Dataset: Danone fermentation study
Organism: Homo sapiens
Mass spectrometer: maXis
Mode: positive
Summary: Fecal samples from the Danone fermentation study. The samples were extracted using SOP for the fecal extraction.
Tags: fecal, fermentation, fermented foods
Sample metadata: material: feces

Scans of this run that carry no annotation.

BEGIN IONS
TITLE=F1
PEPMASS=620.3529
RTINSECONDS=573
81.0621 686
115.1167 323
117.1355 999
157.1814 321
175.1995 310
186.1937 594
215.2276 450
244.2600 390
247.9245 260
248.2602 511
267.2772 270
273.2899 334
286.9681 376
302.3211 342
313.3222 355
331.3388 421
351.3690 278
371.3828 310
389.3952 408
409.4209 739
438.4521 506
438.9558 331
447.4617 427
448.4661 392
467.4901 583
467.9876 307
487.5149 257
505.5246 413
END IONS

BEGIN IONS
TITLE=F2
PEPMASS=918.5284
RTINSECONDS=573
87.0758 271
99.1183 563
115.1180 266
117.1348 999
175.1991 570
186.1942 363
215.2269 474
233.2634 471
244.2586 526
273.2922 939
302.3225 601
331.3566 249
360.3889 363
389.3996 443
418.4513 259
447.4611 618
505.5266 303
563.5942 385
621.6553 654
678.2315 297
679.7224 548
680.7286 229
737.7804 750
795.8477 443
853.9066 481
854.9217 253
911.9737 347
916.9727 487
END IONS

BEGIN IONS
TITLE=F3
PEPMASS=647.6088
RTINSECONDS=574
87.0786 44
99.1165 34
117.1383 35
166.1908 31
175.1985 56
186.1985 31
190.9727 43
208.2199 31
233.2657 39
293.3251 31
337.2341 999
338.2370 154
644.0195 38
645.7416 31
647.6122 544
END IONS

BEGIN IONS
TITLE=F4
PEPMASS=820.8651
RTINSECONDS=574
87.0786 72
117.1345 85
121.1452 51
157.1833 116
173.0622 52
175.1965 113
177.1924 67
180.9423 54
221.2363 52
222.1404 56
223.1861 57
235.2503 51
244.2531 56
318.3480 71
329.8842 52
337.2349 103
764.8096 51
765.1732 56
778.8693 69
797.8680 82
798.3548 203
816.8719 115
817.3547 64
817.8823 93
818.3945 230
818.8069 77
818.8922 335
820.8685 999
END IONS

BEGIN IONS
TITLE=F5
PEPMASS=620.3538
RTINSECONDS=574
81.0623 360
99.1184 335
101.1337 365
117.1352 323
157.1632 298
157.1825 314
166.1935 265
175.2001 558
186.1907 381
215.2269 346
233.2638 344
244.2578 549
247.9272 999
273.2923 351
287.3036 286
302.3251 491
331.3447 258
380.8932 279
389.4040 358
438.4527 508
438.9593 344
447.4636 685
467.4859 298
467.9929 284
496.5159 413
505.5294 482
563.5895 247
617.6473 282
END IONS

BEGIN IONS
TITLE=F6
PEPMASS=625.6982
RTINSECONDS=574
81.0625 384
101.1345 243
117.1356 999
175.2004 299
186.1954 400
215.2285 269
244.2562 290
247.9251 961
267.2801 565
273.2955 416
306.3226 295
371.3839 309
380.3881 257
389.3986 561
409.4210 490
438.4557 386
438.9591 235
447.4673 422
448.4674 273
467.4859 328
496.5206 253
497.0161 289
505.5292 374
525.5455 225
554.5815 235
563.5987 309
564.5895 257
621.6512 400
END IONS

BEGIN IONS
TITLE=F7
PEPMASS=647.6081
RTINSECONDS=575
117.1339 81
157.1847 41
255.0575 48
326.0157 31
337.2321 999
338.2376 84
366.2777 32
629.0169 47
644.0005 37
645.7432 31
647.6148 325
END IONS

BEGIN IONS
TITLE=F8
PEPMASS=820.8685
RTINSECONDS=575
157.1835 86
175.1994 99
206.2229 36
233.2593 45
264.2907 48
291.3396 39
308.3241 36
322.3473 34
337.2291 86
338.2400 57
400.8977 44
768.8118 58
777.2664 36
797.8564 47
798.0889 42
798.3519 63
798.7767 36
798.8622 43
800.3186 41
807.4988 37
813.8722 36
816.8659 65
816.9122 49
817.3674 44
817.8703 57
818.3876 270
818.8904 261
820.8693 999
END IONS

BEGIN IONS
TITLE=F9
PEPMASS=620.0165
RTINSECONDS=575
81.0621 538
87.0774 339
99.1185 305
117.1354 957
137.1591 313
175.2003 633
186.1991 545
215.2276 763
233.2628 313
244.2604 541
247.9242 831
287.3121 297
331.3422 465
351.3614 393
371.3863 728
380.3956 534
389.4001 480
409.4167 808
438.4521 458
447.4608 999
467.4836 660
467.9913 366
487.5148 324
496.5193 427
505.5275 789
563.5878 408
564.5972 347
617.6500 355
END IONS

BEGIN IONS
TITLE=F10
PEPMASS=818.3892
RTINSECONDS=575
81.0603 210
117.1367 319
137.1615 263
157.1828 353
158.1878 154
175.2002 282
203.2030 165
215.2438 237
233.2619 176
264.8023 218
337.2320 383
407.4411 165
539.6155 146
764.8145 360
765.1419 192
769.3262 188
797.8635 218
798.3465 330
798.8625 270
806.8645 146
813.7534 154
814.8498 999
815.3323 579
815.8625 676
816.3704 800
816.7245 203
816.8741 210
818.3963 822
END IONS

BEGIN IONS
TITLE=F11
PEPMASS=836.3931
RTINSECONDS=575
87.0765 124
101.1346 163
115.1210 143
117.1362 190
175.1969 334
186.1928 122
264.2886 103
286.9677 152
305.9906 139
337.2340 439
344.7083 107
345.0359 130
364.3860 173
365.2762 109
383.4164 128
467.5034 103
545.5696 156
554.5757 145
563.5999 130
621.6584 103
783.1516 122
783.8250 150
784.1552 325
833.4155 105
833.8745 128
833.9470 195
834.8868 177
836.3966 999
END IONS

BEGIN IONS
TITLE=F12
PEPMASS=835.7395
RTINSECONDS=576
81.0457 197
87.0624 158
99.0988 365
101.1162 124
115.0957 116
117.1121 367
157.1546 167
186.1600 152
233.2188 253
247.8759 150
267.2243 132
337.1643 180
338.1739 144
389.3325 158
409.3441 197
438.3669 172
496.4200 191
525.4459 267
583.9969 122
642.0772 128
719.6279 136
756.6480 122
783.3314 150
783.6786 263
795.6824 130
833.2477 337
833.7679 118
835.7346 999
END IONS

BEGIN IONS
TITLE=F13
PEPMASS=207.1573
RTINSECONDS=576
83.0764 57
84.0779 35
124.1128 101
148.1155 482
165.1447 999
165.9631 40
166.0953 39
166.1345 158
167.1331 93
END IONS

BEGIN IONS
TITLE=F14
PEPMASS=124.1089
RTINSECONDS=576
83.0751 38
84.0627 13
107.0840 26
115.9905 20
124.1106 999
END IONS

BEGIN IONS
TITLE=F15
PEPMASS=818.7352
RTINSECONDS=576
87.0591 280
99.0989 479
157.1551 648
233.2225 324
262.2505 182
322.7914 218
337.1660 542
371.3105 178
410.3496 146
425.3841 191
528.9683 155
627.5409 142
706.5922 155
769.6739 151
777.7126 200
791.8592 151
797.7067 564
798.2162 378
798.7015 173
814.6924 395
815.1890 919
815.7194 600
815.8345 209
816.0592 182
816.2110 999
816.6467 235
816.7186 453
816.7695 240
END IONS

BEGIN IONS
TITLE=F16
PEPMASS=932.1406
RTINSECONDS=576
87.0431 14
101.0950 8
117.0908 12
175.1316 15
331.2115 11
337.1101 8
389.2637 9
447.2990 13
563.3749 15
564.3785 9
621.4191 32
679.4597 32
737.4990 13
795.5399 24
796.5457 8
853.5915 17
907.6111 10
911.6396 11
921.1550 11
928.1445 32
928.2057 8
928.6437 42
929.1688 149
929.6675 160
930.1698 94
930.5372 17
930.6229 188
932.1469 999
END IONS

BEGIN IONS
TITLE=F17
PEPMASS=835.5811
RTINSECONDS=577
87.0437 88
99.0822 68
117.0897 92
157.1199 97
175.1370 76
186.1222 75
215.1633 49
233.1749 93
247.8295 47
306.1992 49
337.1045 166
380.2506 66
436.3108 47
447.2993 73
467.3158 67
496.3284 61
583.3769 83
612.9249 100
679.4481 68
680.4509 49
699.4859 47
782.8661 68
783.1912 92
783.8634 57
795.5467 66
833.1045 84
833.5955 180
835.5766 999
END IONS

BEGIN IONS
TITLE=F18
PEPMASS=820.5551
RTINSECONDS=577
99.0790 111
117.0838 67
157.1233 143
175.1165 36
195.1468 44
197.1144 38
206.1379 67
215.1664 51
234.1405 49
255.1616 42
264.1794 57
287.6862 36
293.1984 54
317.2195 36
337.1014 53
365.1391 40
603.4062 37
701.4810 37
796.9832 43
797.5239 79
798.0607 87
798.5531 60
799.0608 37
817.4927 42
817.5595 39
818.0707 220
818.5842 206
820.5544 999
END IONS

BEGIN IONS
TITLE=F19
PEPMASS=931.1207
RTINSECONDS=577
87.0430 80
99.0811 42
115.0749 31
117.0942 40
175.1333 39
203.1275 42
233.1749 41
273.1862 32
331.2326 38
447.2957 38
505.3326 63
563.3758 38
621.4243 66
622.4312 33
679.4589 82
737.5010 55
795.5433 47
796.5459 32
853.5821 35
907.6170 58
908.1147 87
908.6212 35
911.6268 34
928.1459 260
928.6425 218
929.1680 578
929.4785 34
931.1232 999
END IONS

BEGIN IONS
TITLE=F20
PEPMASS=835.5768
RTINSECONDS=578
87.0427 68
99.0826 110
115.0765 57
117.0924 69
157.1166 111
233.1730 73
267.1780 63
337.1045 110
363.9104 60
380.2457 54
429.2856 62
447.2913 55
467.3114 100
496.3361 60
505.3415 54
525.3535 56
554.8711 54
555.3828 65
583.3996 63
679.4481 100
782.8575 79
783.1831 106
783.5279 71
783.8762 58
784.1940 57
833.1016 126
833.5908 66
835.5824 999
END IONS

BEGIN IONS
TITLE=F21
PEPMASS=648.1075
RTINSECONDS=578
117.0905 55
248.1645 31
267.1766 38
337.1057 999
338.1053 116
429.2788 39
629.7608 32
646.4259 49
648.1064 555
END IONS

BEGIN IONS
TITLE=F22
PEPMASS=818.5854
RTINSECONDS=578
87.0438 295
99.0802 222
107.9723 148
117.0890 148
157.1235 243
175.1339 137
181.0151 183
224.1039 130
291.2134 137
322.7327 197
327.1140 151
337.0988 148
365.1372 144
366.1462 176
618.5807 155
733.9885 165
753.2455 130
764.1876 341
797.5427 253
810.9507 130
814.5382 324
815.0345 999
815.5543 524
815.6362 236
815.7022 158
816.0648 778
816.5782 345
818.5779 619
END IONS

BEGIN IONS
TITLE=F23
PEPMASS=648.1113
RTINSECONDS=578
117.0914 37
267.1778 76
302.2076 38
337.1039 999
338.1106 121
438.2884 31
629.4228 38
646.4316 71
648.1053 459
END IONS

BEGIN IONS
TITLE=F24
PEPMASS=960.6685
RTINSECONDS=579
117.0891 46
156.0964 36
157.1139 39
182.1114 33
237.0278 31
281.1683 31
311.1844 64
337.1079 62
365.1494 54
366.1378 32
389.2556 50
563.3569 33
680.4910 31
704.8074 36
793.4828 38
795.5358 46
867.9117 40
903.3429 35
931.6363 40
932.1464 64
949.7145 45
957.1626 43
957.3457 60
957.6838 75
958.1829 218
958.6972 141
959.1306 40
960.6624 999
END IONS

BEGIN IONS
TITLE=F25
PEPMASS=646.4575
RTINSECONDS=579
81.0299 84
115.0743 85
117.0906 139
175.1329 70
213.1082 77
245.1672 112
247.8326 146
337.0536 64
337.1046 999
338.1082 134
384.2527 65
391.2829 65
418.7975 64
430.2884 69
503.3277 90
643.4853 82
643.5324 72
END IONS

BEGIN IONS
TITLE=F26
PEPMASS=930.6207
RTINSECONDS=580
81.0321 27
87.0439 109
101.0937 14
175.1288 13
203.1265 20
233.1763 17
258.1632 28
261.1670 20
337.1060 14
476.3251 15
533.3303 14
563.3684 13
679.4679 16
737.5096 24
795.5497 14
844.5712 14
853.5795 15
880.5991 18
907.6219 60
908.1219 77
908.6138 35
909.1270 14
927.1790 13
928.1448 292
928.5808 48
928.6458 297
929.0397 13
930.6213 999
END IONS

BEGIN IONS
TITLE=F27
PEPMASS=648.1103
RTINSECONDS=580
81.0294 63
117.0921 93
244.1678 32
247.8340 57
267.1780 45
325.2302 27
337.1047 862
338.1042 98
380.2484 38
409.7785 26
421.9599 26
447.2917 43
633.4503 31
646.4514 66
648.1099 999
END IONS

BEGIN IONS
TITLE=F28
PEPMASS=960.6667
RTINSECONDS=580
87.0426 31
99.0806 23
101.0727 26
115.0737 25
117.0898 41
175.1333 39
322.0869 16
505.3394 16
621.4138 20
679.4677 32
737.4536 19
737.5287 21
738.4994 23
794.5539 18
795.5373 28
796.5518 19
853.5986 18
912.6460 21
956.7406 21
957.1651 49
957.6755 53
957.8637 20
958.0237 17
958.1985 177
958.6812 136
958.9803 18
959.0801 23
960.6644 999
END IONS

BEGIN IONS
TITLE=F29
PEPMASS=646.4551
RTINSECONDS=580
81.0299 188
117.0917 300
157.1057 144
175.1320 195
186.1242 277
247.8308 126
267.1789 309
286.8517 119
331.2328 112
337.1037 999
387.2341 176
429.2852 213
438.2855 140
447.2989 286
505.3317 119
545.8779 124
563.3766 218
619.3956 135
621.4093 231
641.1176 156
641.4510 142
END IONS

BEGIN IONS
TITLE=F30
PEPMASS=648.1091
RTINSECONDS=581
81.0289 34
99.0799 33
117.0912 49
159.1375 21
175.1323 60
186.1230 55
215.1417 43
233.1774 43
244.1670 47
247.8333 55
267.1775 25
273.1811 31
302.7122 24
305.8699 57
306.2083 22
325.2205 30
337.1052 672
338.1120 91
389.2509 47
409.2643 21
438.2920 21
505.3354 21
525.8552 23
545.3648 22
646.4275 31
646.4594 30
648.1105 999
END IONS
